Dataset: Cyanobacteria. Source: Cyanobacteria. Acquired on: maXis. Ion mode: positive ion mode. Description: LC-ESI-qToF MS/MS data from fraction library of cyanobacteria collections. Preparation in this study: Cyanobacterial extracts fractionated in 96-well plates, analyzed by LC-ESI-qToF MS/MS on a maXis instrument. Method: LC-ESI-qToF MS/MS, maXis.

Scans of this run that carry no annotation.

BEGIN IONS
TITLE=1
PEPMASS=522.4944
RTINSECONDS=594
270.3161 100
249.1452 50
389.3128 49
383.2781 47
115.9522 41
366.1372 40
291.2517 39
209.0479 38
443.3328 38
200.9507 37
433.2509 37
271.3196 36
185.8955 35
480.3458 35
381.2549 33
434.3202 33
184.8842 32
454.9728 32
END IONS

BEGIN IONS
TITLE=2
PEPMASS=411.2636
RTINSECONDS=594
352.2855 100
409.2116 96
107.0876 76
147.1242 75
409.3236 75
165.0116 74
199.1577 71
409.2834 71
183.0461 70
185.1305 70
186.2178 70
343.1931 66
137.1284 62
399.8237 62
120.0834 61
172.1215 61
346.9674 61
157.0999 59
END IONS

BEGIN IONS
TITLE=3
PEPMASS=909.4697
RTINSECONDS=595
226.9507 100
479.4015 58
362.9238 55
321.1375 42
905.5646 36
266.9710 34
133.0852 32
906.4982 32
380.1250 30
593.2924 29
907.4589 29
628.3911 29
386.2565 28
493.2962 28
634.8790 28
907.5295 28
294.9550 27
449.2141 27
END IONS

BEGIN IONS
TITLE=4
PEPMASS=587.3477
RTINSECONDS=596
517.3856 100
229.1589 56
455.3474 50
538.9850 50
452.3842 48
557.3181 46
518.3844 45
440.4265 43
521.1493 41
550.3448 41
313.1715 40
376.1902 39
226.9517 38
484.3089 38
555.4921 37
585.3878 37
238.1349 36
319.2296 36
END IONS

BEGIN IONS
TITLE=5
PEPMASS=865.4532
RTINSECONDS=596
226.9471 100
388.8547 86
862.4962 76
471.1017 74
449.3316 73
480.5526 72
492.3078 70
421.0370 66
183.9900 65
336.2907 65
437.3416 64
224.1020 58
453.3238 58
325.0694 57
416.3606 56
321.2523 55
438.3393 55
542.2748 53
END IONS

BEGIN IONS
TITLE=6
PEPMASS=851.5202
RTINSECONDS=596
437.3381 100
110.0599 23
442.2964 19
849.5710 19
226.9492 18
441.2950 13
455.3491 13
371.1663 13
438.3373 13
456.3540 13
848.5579 12
362.2568 11
362.2038 10
506.2520 10
518.3856 10
397.9486 10
571.1681 10
336.9187 9
END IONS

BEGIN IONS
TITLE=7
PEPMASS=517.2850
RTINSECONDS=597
499.3784 100
226.9515 71
158.9613 70
381.2955 53
177.1128 49
253.0399 48
441.3050 48
515.3719 48
273.2114 46
327.0815 44
311.9259 43
484.3810 43
515.3071 42
107.9648 42
166.0872 42
175.9573 42
491.0234 42
515.7704 42
END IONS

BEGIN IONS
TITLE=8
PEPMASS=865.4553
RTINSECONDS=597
226.9519 100
116.0509 90
517.3774 90
158.9677 85
373.1608 85
416.3621 82
852.5364 82
375.2283 81
263.0677 79
419.2134 77
660.8419 75
202.2055 74
280.1134 74
154.1188 72
356.9132 72
449.3435 72
603.4917 72
383.3060 71
END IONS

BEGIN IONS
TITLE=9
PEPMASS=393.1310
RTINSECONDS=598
391.2818 100
149.0230 69
143.0901 59
207.1793 52
111.1139 47
118.9761 47
123.1162 46
372.2941 46
390.2702 46
391.3582 44
334.2755 42
150.0206 40
324.0367 40
121.0910 39
199.0036 36
END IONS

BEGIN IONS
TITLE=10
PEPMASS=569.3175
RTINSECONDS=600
569.3117 100
226.9523 58
362.9257 32
430.9084 28
534.8572 23
326.2432 22
215.1573 21
232.9791 21
567.4491 21
134.9999 20
520.4855 20
441.3075 19
567.3616 19
187.1560 19
444.4023 19
514.8123 19
158.9648 19
327.3008 18
END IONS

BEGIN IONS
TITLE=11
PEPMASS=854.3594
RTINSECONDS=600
110.0588 100
292.2637 69
836.5097 48
290.2467 46
392.3178 45
224.0480 40
506.3435 36
806.4943 32
226.9550 31
839.5384 31
623.3782 29
282.1243 29
462.3487 29
159.1243 27
293.2667 27
703.4293 27
486.3116 26
621.3958 26
END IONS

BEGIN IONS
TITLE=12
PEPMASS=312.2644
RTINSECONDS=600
293.2182 100
129.0709 98
186.1800 98
227.8139 96
195.1177 91
180.1019 87
309.1167 85
309.2602 85
130.1221 83
158.9587 83
265.1275 83
95.0862 80
157.9917 80
269.1117 80
END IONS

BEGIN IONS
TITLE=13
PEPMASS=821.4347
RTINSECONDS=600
817.4146 100
384.0540 72
788.2587 68
129.0664 65
217.1174 65
645.4114 65
609.3571 64
279.0975 59
283.0141 58
189.1815 57
688.2377 57
433.1849 56
412.0605 54
755.5406 54
819.4641 54
323.0055 53
142.0540 52
275.0595 52
END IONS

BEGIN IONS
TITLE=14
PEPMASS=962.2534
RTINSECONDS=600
670.2384 100
960.4636 73
669.2446 72
234.9546 59
931.4086 59
960.4483 59
928.4800 57
467.3463 55
343.2265 53
305.2001 52
685.2287 51
546.2899 50
627.2148 50
214.1368 48
612.2933 48
617.4203 48
785.2166 48
413.2018 47
END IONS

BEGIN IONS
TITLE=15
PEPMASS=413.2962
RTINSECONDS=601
395.3653 100
159.1163 75
396.3683 46
397.3694 29
410.4737 28
255.2104 25
173.1340 24
147.1144 24
161.1314 21
133.0995 20
241.1956 20
177.1319 19
199.1466 19
160.1219 16
411.3571 16
175.1504 16
213.1591 14
187.1523 13
END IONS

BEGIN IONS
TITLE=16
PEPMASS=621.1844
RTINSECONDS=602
561.2838 100
150.1265 65
533.2533 46
619.3977 46
151.1317 42
462.2237 35
593.2732 34
562.2951 33
551.4209 33
619.3529 32
373.7814 32
257.2005 28
575.2723 28
133.0831 27
191.1795 27
462.2693 27
520.2497 27
521.2714 27
END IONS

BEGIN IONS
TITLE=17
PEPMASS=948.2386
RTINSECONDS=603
480.5507 100
886.4312 95
850.3416 58
930.3974 53
479.4022 51
749.3276 48
933.6337 44
226.9514 43
473.3134 42
849.3446 41
559.3774 40
663.8329 39
495.2960 38
778.2590 37
129.9861 36
280.3159 36
853.8735 36
944.9228 36
END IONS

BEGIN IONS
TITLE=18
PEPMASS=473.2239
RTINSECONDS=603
417.2544 100
305.1274 72
249.0672 66
471.1083 58
172.1156 35
361.1927 35
418.2554 34
362.1960 31
413.2601 19
470.2821 17
471.3572 16
306.1336 15
471.2640 12
471.2969 12
307.1329 10
377.3991 10
244.2322 9
391.1772 9
END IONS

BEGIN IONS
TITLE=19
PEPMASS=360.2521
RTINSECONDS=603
158.9633 100
344.2193 34
329.1795 32
342.3205 31
226.9516 28
345.4240 28
341.1985 25
343.2121 25
237.1396 24
308.0019 23
301.1791 19
358.2142 16
END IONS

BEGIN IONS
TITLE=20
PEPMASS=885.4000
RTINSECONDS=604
495.2994 100
413.2650 39
496.3019 37
414.2685 10
497.3057 9
301.1396 4
513.3010 3
882.5231 3
494.5643 3
493.4206 3
415.2714 2
883.5289 1
551.2306 1
453.3608 1
226.9493 1
455.3130 1
418.2018 1
304.2971 1
END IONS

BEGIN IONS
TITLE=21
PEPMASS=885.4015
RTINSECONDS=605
495.2995 100
496.3018 40
413.2638 28
414.2673 12
497.3062 10
473.1031 7
451.3690 7
551.2195 7
453.3729 6
815.5276 5
881.5695 5
398.1587 5
199.0990 5
474.1113 5
741.0073 4
451.4064 4
171.1181 4
577.4885 4
END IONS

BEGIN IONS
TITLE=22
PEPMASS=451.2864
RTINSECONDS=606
413.2648 100
226.9519 78
449.3496 56
414.2722 53
121.1019 44
269.0891 42
448.7749 41
449.4258 40
306.1050 38
448.2555 37
448.3932 37
386.1868 36
394.3204 36
323.1704 35
449.3195 35
381.3022 33
330.9801 31
384.1520 31
END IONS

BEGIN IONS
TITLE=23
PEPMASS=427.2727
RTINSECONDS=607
109.1018 100
226.9581 49
424.4907 48
343.2638 46
171.1200 45
161.1350 42
176.1132 34
425.2335 34
185.1661 32
156.1065 30
167.7972 30
160.1176 30
174.1328 30
241.1940 30
425.4624 30
271.2153 29
301.1327 29
172.9924 28
END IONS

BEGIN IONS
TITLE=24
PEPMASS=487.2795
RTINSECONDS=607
485.3842 100
485.2841 98
485.3503 56
449.3290 51
179.8272 43
217.1529 43
275.1226 43
392.1855 42
223.2151 41
227.1299 41
286.1197 39
447.3317 38
484.3064 37
450.3334 36
484.3745 36
301.1016 35
388.3290 35
429.3009 35
END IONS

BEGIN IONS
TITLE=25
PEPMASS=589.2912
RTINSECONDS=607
587.4594 100
158.9664 87
209.1164 66
171.1182 62
297.1745 59
417.2546 58
451.3798 58
551.7602 53
574.4448 52
581.6022 51
554.3575 49
226.9470 47
167.1045 46
150.1255 45
159.1220 45
587.4274 45
343.2786 43
544.3621 43
END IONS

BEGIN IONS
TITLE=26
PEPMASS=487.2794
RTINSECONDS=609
485.2864 100
449.3361 67
485.3927 59
254.1584 46
123.1205 37
216.9270 34
447.4406 34
193.1159 32
378.1918 32
453.7728 31
142.0849 31
209.0769 31
328.1367 31
155.0713 30
420.0203 30
469.3818 30
242.2798 28
249.9753 28
END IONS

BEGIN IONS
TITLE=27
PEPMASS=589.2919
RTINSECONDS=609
388.8542 100
264.1338 97
456.8301 97
325.2033 93
587.4543 90
353.3653 87
523.4772 87
184.8925 82
425.1707 82
431.2860 82
196.1058 78
298.9814 77
211.1017 75
239.2014 75
253.1347 73
543.4658 73
584.8215 73
203.0779 72
END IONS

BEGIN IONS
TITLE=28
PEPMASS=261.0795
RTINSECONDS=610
259.1190 100
159.0467 88
END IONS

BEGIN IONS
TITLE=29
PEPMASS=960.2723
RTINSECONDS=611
226.9492 100
861.3885 86
955.4929 72
430.9117 70
898.5211 67
674.3032 66
957.6085 66
862.3979 56
479.3031 53
373.1973 51
956.5114 50
942.4246 48
958.5648 48
291.1573 48
673.2676 47
559.2178 46
545.3889 45
685.3132 45
END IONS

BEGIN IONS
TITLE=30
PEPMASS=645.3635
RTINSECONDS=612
577.4843 100
578.4750 74
226.9591 48
642.9232 41
471.1024 34
133.1039 28
610.3214 27
643.2947 27
155.0913 26
641.4124 25
473.1089 24
294.9336 24
267.2741 23
579.4760 23
643.3747 23
254.1334 23
395.1707 23
538.4771 22
END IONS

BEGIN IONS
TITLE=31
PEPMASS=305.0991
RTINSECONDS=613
303.1064 100
303.1463 40
206.9730 32
282.1846 32
296.2075 32
172.1348 31
237.9228 29
184.8871 29
281.6900 29
238.8999 28
177.0915 26
219.8767 25
286.1867 23
END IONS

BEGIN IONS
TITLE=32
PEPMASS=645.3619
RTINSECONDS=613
643.3702 100
577.4751 99
305.1698 87
642.4220 71
643.4054 65
471.1033 63
109.1008 58
243.9491 58
341.1835 58
286.1194 55
216.9211 54
454.6847 54
580.4600 54
305.0959 53
508.1382 53
509.3276 53
465.9519 51
247.0703 50
END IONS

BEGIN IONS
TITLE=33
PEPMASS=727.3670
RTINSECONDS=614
725.5012 100
158.9596 61
724.5341 52
685.4412 51
472.0976 50
473.1051 48
474.1104 48
169.0988 44
191.1080 44
476.7051 43
164.1642 39
159.1169 38
297.0233 37
387.2510 37
301.1393 36
205.1363 35
506.2291 35
671.5096 35
END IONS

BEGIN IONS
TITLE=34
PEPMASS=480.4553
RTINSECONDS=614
441.2970 100
478.3924 79
477.3213 72
314.2673 50
477.2768 46
413.2007 42
268.2735 40
133.0899 39
179.1445 39
452.3369 38
359.1082 38
414.2693 38
437.1371 38
463.3610 38
153.0656 37
183.1540 37
216.9241 37
227.1298 37
END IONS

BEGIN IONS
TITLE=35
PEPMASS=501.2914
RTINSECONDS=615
226.9511 100
499.3740 84
357.2005 14
444.2976 13
317.9647 12
303.1629 12
271.2150 11
158.9631 11
157.0801 11
125.0580 11
198.2211 10
466.3133 10
318.8702 10
393.2500 10
114.1423 10
128.1525 10
139.0695 10
379.3266 10
END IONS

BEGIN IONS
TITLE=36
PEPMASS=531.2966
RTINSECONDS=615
226.9515 100
529.4111 85
529.3016 64
517.2808 63
531.2992 57
385.3149 52
129.0735 51
372.0981 50
338.1322 49
402.3189 47
187.0772 46
261.0799 46
171.0582 45
267.8727 44
459.3857 44
243.9305 44
256.1038 44
290.8786 42
END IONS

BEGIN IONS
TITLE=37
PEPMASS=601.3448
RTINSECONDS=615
598.8945 100
599.4109 85
598.4180 67
226.9459 65
531.3968 57
158.9623 53
351.3593 39
161.0657 38
210.1227 37
420.0816 37
599.4453 36
122.0959 35
465.2232 35
531.3333 35
272.1663 34
348.3073 34
534.3145 33
240.1503 32
END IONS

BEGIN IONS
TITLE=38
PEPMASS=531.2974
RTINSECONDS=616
529.3228 100
529.4130 49
528.3963 48
430.9162 43
528.3346 36
487.3122 33
283.2717 32
218.1124 31
261.1117 31
333.1697 31
373.1578 31
470.3734 31
364.2851 30
401.3251 30
189.1540 30
467.3613 29
171.0605 28
306.8952 28
END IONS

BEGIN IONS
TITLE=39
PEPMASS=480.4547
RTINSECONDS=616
441.2926 100
329.1572 60
306.2227 51
228.2705 50
339.1937 50
157.0998 48
153.0925 45
474.2354 45
477.4999 45
380.0163 42
152.9965 41
413.2689 41
477.3820 41
478.2695 41
411.7330 40
227.1249 39
477.4260 39
167.0347 38
END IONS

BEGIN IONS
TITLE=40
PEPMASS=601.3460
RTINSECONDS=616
531.4004 100
226.9499 98
470.5546 98
281.1956 94
599.0989 94
227.9543 86
394.8770 86
317.2124 83
269.2094 81
312.1503 81
401.9273 81
185.0925 78
598.4535 78
227.1984 75
255.2220 75
598.9127 75
487.7165 73
163.0821 71
END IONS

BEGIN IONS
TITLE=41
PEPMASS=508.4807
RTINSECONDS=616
506.4233 100
491.4080 92
226.9525 76
505.4201 76
166.0921 65
505.3265 58
216.9238 56
383.1105 52
438.3856 52
471.0964 52
125.0556 45
371.1616 45
419.1475 45
306.9057 44
468.3470 44
231.0208 43
233.9762 43
423.3011 41
END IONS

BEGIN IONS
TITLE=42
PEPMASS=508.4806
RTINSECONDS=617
491.4124 100
506.4213 97
505.4160 78
471.1049 73
306.8985 61
505.3404 43
373.7267 39
295.1872 38
439.1486 37
463.3771 37
137.0956 36
505.2904 36
441.3307 36
456.8334 34
271.1581 34
296.1932 34
395.8065 34
492.5447 34
END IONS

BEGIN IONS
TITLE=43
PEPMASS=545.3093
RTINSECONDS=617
543.3995 100
419.2735 71
481.2624 43
461.3959 33
503.4870 33
203.0633 32
360.1792 31
215.2007 29
510.3472 29
507.8142 29
295.1872 28
381.3245 28
112.0469 27
298.1795 26
405.2412 25
155.0688 25
403.3326 25
334.1705 24
END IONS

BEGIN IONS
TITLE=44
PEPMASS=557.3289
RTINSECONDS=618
553.3864 100
554.8783 84
555.3760 71
516.8634 54
371.2264 53
475.4449 52
253.8757 47
285.1368 47
483.3487 47
516.3161 47
357.1491 44
291.1869 43
184.8867 42
139.1514 41
485.3239 41
487.9490 41
517.2435 41
555.3041 41
END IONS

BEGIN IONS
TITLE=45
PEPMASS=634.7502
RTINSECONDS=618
226.9493 100
158.9648 52
430.9121 45
562.2776 33
498.9079 31
362.9310 26
632.4616 25
563.2967 23
561.2917 19
433.2049 17
294.9421 17
265.9669 16
273.1021 15
548.2349 15
570.3057 15
597.3754 15
90.9749 14
251.0710 14
END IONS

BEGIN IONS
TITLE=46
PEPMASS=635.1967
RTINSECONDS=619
561.2816 100
226.9505 78
362.9260 66
562.2838 64
633.4288 54
430.9173 45
633.4703 41
563.2913 31
432.9152 31
375.2866 29
377.2321 28
219.1393 27
555.3922 27
322.2759 26
606.2802 26
380.2878 25
461.2238 25
564.2629 24
END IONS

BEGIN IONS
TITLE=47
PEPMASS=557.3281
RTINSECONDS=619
554.3686 100
487.3736 62
282.0839 43
200.9490 34
95.0919 30
333.2677 28
369.2967 28
555.3754 26
252.8653 26
357.1418 25
554.4545 25
555.2961 25
226.9464 24
554.6701 24
164.1104 23
554.6045 23
278.1040 23
469.2517 22
END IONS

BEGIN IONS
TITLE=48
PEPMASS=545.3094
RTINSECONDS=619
543.4030 100
461.3947 90
419.2749 47
511.8450 41
531.4379 38
226.9499 37
171.0605 34
472.3347 34
510.3468 32
270.9760 32
320.8557 31
449.3615 31
529.3664 31
499.2809 30
503.2774 30
216.9266 30
527.8383 30
533.2194 30
END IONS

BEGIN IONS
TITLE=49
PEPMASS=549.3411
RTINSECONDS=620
546.4174 100
461.3941 63
547.4326 36
535.4650 32
150.1250 22
547.3363 19
547.5942 19
243.9422 19
417.3927 16
462.3918 16
149.1002 15
481.2575 15
173.1619 14
398.9281 14
400.1971 14
186.0872 14
187.1528 14
337.0781 14
END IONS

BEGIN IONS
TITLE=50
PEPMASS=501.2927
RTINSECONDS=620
499.3725 100
226.9507 83
388.8426 31
498.2447 28
457.2792 26
499.2891 25
375.2543 23
158.9620 21
443.3404 21
421.2517 20
437.2342 19
434.8712 18
209.0417 18
214.9904 18
209.2317 17
294.9324 16
435.1327 16
498.8357 16
END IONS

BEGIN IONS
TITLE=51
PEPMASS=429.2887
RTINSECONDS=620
226.9504 100
393.3470 30
411.3697 29
157.0981 29
427.2832 27
427.2401 27
367.2182 26
385.1810 26
135.0800 25
147.1129 25
147.0781 24
426.3541 24
109.1016 23
133.0987 23
311.2912 22
175.1086 21
135.1160 18
201.1279 18
END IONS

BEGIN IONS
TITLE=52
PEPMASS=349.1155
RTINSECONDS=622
148.0088 100
230.1169 96
197.2076 82
289.2521 79
247.1354 77
347.1707 77
347.2583 77
225.0316 68
347.2894 68
218.1680 65
281.0918 61
END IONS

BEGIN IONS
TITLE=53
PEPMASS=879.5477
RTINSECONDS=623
451.3540 100
452.3565 34
469.3634 13
453.3578 9
470.3665 7
473.1025 3
876.5048 3
471.3728 2
318.2805 2
501.3849 2
463.3717 2
362.9240 2
455.2755 2
877.5773 2
679.2762 2
471.1026 2
451.2867 2
876.5886 2
END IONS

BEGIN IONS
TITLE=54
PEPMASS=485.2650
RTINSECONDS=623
482.2469 100
483.3026 81
483.3600 75
482.5537 69
267.1562 56
202.9981 55
375.2462 54
466.3636 52
128.9600 51
164.0747 51
482.4087 51
96.0958 48
216.9266 48
353.1178 48
441.2961 48
208.1797 47
300.2450 47
482.3693 47
END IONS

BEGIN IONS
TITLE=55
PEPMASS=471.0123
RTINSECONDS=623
469.3864 100
469.2956 19
468.3458 16
172.1186 11
116.0515 10
351.7020 10
468.2959 10
427.2794 9
469.2515 9
286.0391 8
387.2189 7
355.3389 7
269.0591 7
184.1002 6
428.2947 6
467.3009 6
335.1995 6
395.1695 6
END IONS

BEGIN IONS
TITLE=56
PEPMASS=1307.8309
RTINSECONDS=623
451.3542 100
879.7198 45
469.3644 37
880.7192 34
452.3572 30
453.3603 15
881.7378 13
451.4289 9
470.3745 9
882.7326 6
304.2617 5
928.8947 5
471.3654 4
884.8509 4
897.2601 4
180.0376 4
316.9288 4
469.2991 4
END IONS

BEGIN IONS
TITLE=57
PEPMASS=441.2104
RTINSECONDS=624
438.2415 100
439.2759 65
233.1003 51
399.2506 50
159.1191 49
179.1759 48
315.1613 47
376.2393 44
439.2233 41
109.0986 40
149.0275 40
227.0124 40
187.1041 39
225.2229 39
391.1880 39
342.3307 38
226.9479 37
169.1010 35
END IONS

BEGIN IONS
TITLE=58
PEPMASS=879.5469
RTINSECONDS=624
451.3551 100
452.3563 30
469.3627 23
471.1040 9
453.3606 8
470.3722 7
501.3880 5
473.1012 4
860.4880 3
877.9075 3
434.2954 3
862.4680 3
226.9500 3
487.3827 3
362.9178 3
877.5471 3
651.2588 3
485.3697 2
END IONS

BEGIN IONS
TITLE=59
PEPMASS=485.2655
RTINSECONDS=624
432.2698 100
442.3000 95
483.2703 84
483.3159 78
482.5593 72
441.2952 71
263.0919 70
117.1208 67
188.1018 65
352.8901 65
265.9705 63
319.1446 63
128.9511 61
282.9604 60
397.4001 60
483.2145 60
199.0988 57
375.2152 54
END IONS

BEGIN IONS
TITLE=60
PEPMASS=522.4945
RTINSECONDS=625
520.5851 100
270.3144 81
520.8158 57
507.3485 56
190.1406 55
281.2558 53
519.8271 51
165.0858 50
519.3461 50
171.1439 48
184.8869 48
243.1725 47
322.2476 47
282.3147 46
271.3145 44
391.1805 44
459.0655 44
398.2972 43
END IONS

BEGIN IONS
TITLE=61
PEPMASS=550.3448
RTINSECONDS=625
509.3165 100
547.4212 28
510.3173 26
230.0456 23
511.3197 23
546.4176 22
461.3893 19
548.4374 16
513.4223 16
481.2694 15
274.1361 11
508.3372 11
251.1659 11
427.8541 10
156.0801 10
171.0840 10
425.1375 10
467.1448 9
END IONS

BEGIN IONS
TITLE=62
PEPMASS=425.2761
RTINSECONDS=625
367.2212 100
135.1131 76
147.1170 76
285.3455 72
388.2342 71
123.1227 67
145.0509 61
388.4577 60
253.1964 58
199.1522 55
324.3193 55
423.2226 55
226.9406 54
157.1024 52
159.1217 52
358.2372 52
408.7465 52
229.1674 51
END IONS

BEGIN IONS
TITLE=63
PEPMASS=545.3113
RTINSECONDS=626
543.4015 100
419.2808 89
293.1373 88
305.7394 42
333.1637 42
543.2880 42
270.2099 40
270.0366 40
461.3934 40
135.0000 38
431.3648 37
142.0660 36
497.1587 36
542.8354 35
130.1585 35
514.4155 34
504.3607 33
505.4192 33
END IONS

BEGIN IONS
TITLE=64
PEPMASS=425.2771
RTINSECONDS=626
367.2223 100
423.2502 66
423.3142 57
191.1906 50
392.2523 50
288.9257 46
163.1154 44
395.2811 44
169.1014 42
185.0116 39
184.9873 38
385.2213 38
255.2575 37
329.2842 37
364.3313 37
357.1463 36
220.9345 35
385.2995 35
END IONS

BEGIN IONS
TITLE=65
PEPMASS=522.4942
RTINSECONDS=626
320.8634 100
518.7213 95
375.2257 92
384.7098 92
520.5797 92
488.3416 86
165.0937 85
279.1642 85
184.8872 83
520.1863 83
354.2638 82
247.2081 78
499.4153 74
150.1377 71
374.2357 68
397.2921 68
457.3787 68
497.3051 68
END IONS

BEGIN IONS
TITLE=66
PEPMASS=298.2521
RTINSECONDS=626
266.2923 100
296.1563 87
226.9439 85
183.0248 82
198.9698 82
294.7949 82
158.9663 78
257.2484 78
265.1784 76
123.1140 71
185.8843 71
END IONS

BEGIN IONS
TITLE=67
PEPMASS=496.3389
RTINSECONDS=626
353.2675 100
227.1272 93
226.9524 59
494.5637 49
354.2718 38
362.9254 21
496.3340 18
158.9647 17
207.2079 16
355.2646 13
429.1894 12
463.2794 12
455.3362 11
481.4399 10
384.9480 10
456.3290 9
153.1248 9
427.2210 9
END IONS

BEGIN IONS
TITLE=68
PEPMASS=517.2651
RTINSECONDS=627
243.9462 100
109.1050 72
515.2840 71
515.3566 70
158.9644 66
447.3188 66
226.9533 64
515.4439 64
175.9547 63
241.2557 62
514.3909 62
335.9658 61
375.2141 61
435.3777 58
249.1204 56
263.1419 56
270.2623 53
442.2992 53
END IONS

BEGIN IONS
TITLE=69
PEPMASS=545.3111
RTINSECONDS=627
543.4007 100
419.2786 95
270.9790 51
403.2534 46
375.2100 44
293.1336 40
172.0747 39
531.4418 39
405.9353 37
231.0966 37
481.2625 36
239.1398 34
296.1595 33
461.3957 33
270.3275 33
333.1648 33
155.0688 32
543.5864 32
END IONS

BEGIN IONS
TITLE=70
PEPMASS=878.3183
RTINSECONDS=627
471.1070 100
835.4669 74
473.1058 72
722.4217 63
501.3810 63
226.9509 57
860.4789 57
651.2690 54
474.1040 52
723.4237 51
291.0482 46
430.9196 45
876.5079 43
222.0835 42
853.1926 42
158.9641 40
815.4966 40
217.1527 38
END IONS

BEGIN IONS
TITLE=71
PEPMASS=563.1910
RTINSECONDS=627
435.2576 100
536.2999 81
430.9102 63
447.2162 63
535.2946 59
226.9486 56
461.2216 47
534.2678 42
362.9264 38
561.3278 36
448.2241 35
215.1515 33
158.9632 33
173.0838 32
434.2566 32
523.3542 27
367.4257 26
361.0906 25
END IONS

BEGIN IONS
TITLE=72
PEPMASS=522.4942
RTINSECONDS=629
441.3077 100
457.3650 69
252.8752 62
520.5662 55
519.4238 54
383.1539 45
185.1388 40
227.1237 40
129.9883 38
308.3126 38
397.2855 38
518.3585 38
318.8595 37
454.2944 37
377.1979 36
519.3312 35
232.9822 35
505.1147 35
END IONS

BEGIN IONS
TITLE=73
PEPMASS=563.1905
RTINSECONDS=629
226.9488 100
362.9258 86
447.2176 69
561.3989 58
493.4117 41
561.4810 35
430.9177 34
435.2484 34
294.9339 33
492.4529 27
561.3452 27
463.2796 27
536.4233 26
294.9622 25
461.4139 25
398.3849 24
506.2156 24
560.5261 24
END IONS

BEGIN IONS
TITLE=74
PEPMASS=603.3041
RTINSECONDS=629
601.4600 100
430.9131 95
281.2360 76
325.2161 74
163.1509 72
101.0648 71
173.1571 69
463.2710 69
469.9252 67
157.0751 64
165.1268 64
190.1408 64
220.0981 64
75.9132 62
129.9892 61
340.2248 61
433.7734 60
214.1578 59
END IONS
